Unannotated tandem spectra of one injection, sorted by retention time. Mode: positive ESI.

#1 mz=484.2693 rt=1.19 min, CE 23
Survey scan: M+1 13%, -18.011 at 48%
228.9691	999
141.9406	741
341.9974	733
80.0060	721
206.1119	711
271.9716	692
421.7178	688
136.1462	657
69.0565	630
154.1688	623

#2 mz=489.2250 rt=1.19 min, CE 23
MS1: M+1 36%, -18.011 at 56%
489.2248	999
203.0851	260
400.9847	63
487.1220	60
268.0333	59
256.7995	56
102.0910	51
315.3786	48

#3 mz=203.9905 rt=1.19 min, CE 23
203.9905	999
153.8785	137

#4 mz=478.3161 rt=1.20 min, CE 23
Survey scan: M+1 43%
203.0854	999
228.9682	222
100.8605	182
246.0532	179

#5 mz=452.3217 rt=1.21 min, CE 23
202.0894	999
51.9684	683
55.0322	561
218.1901	557
67.0287	548
132.9101	514
63.9447	488

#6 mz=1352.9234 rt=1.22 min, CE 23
202.0894	999
1113.8094	568
965.8262	544
1001.2238	529
390.1732	528
314.9550	496
1161.7924	478
298.0349	422

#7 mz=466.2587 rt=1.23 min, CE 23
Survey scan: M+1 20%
460.9681	999
111.8577	875
272.9738	872
366.0879	870
98.9992	869
88.9781	849
117.8583	830
71.0633	822
350.9310	817
189.0328	813
63.0817	768

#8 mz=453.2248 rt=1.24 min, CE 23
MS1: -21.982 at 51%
453.2234	999
228.9690	272
265.8165	179
66.0943	161
260.9705	153
204.9747	152
58.9748	147
88.9783	145
128.1248	145

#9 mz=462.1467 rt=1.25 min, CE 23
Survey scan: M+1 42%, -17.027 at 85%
203.0863	999
228.9708	854
447.0222	191
395.8780	159
176.8260	139

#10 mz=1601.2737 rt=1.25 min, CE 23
988.9951	999
328.2147	981
318.6602	910
275.8132	840
252.0990	827
631.6752	820
252.2859	803
228.8558	708

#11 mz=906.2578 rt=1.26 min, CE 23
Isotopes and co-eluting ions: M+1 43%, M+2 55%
429.0886	999
228.9689	901
202.0893	891
355.0724	626
275.9632	571
253.8604	508
734.9434	474
728.5076	444
146.1314	413
664.1365	396
209.0315	395

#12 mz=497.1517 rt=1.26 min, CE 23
92.8670	999
169.8513	955
453.2651	926
415.8076	903

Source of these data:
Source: Homo sapiens
Acquired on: Thermo Orbitrap Exploris 240
Study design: Human fibroblasts were infected with HCMV or mock-infected and fed a deuterium-labeled LPC(17:0) tracer or ethanol vehicle. Lipids were extracted at 24, 48 and 72 hours post infection to measure PC synthesis via the Lands cycle.
Preparation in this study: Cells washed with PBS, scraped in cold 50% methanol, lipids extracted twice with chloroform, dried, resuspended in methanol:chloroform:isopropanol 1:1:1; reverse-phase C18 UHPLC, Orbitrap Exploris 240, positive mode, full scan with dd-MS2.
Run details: time: 72 hours post infection; strain: HFF-hTERT fibroblasts; treatment: mock infection; material: cultured fibroblast cells
Data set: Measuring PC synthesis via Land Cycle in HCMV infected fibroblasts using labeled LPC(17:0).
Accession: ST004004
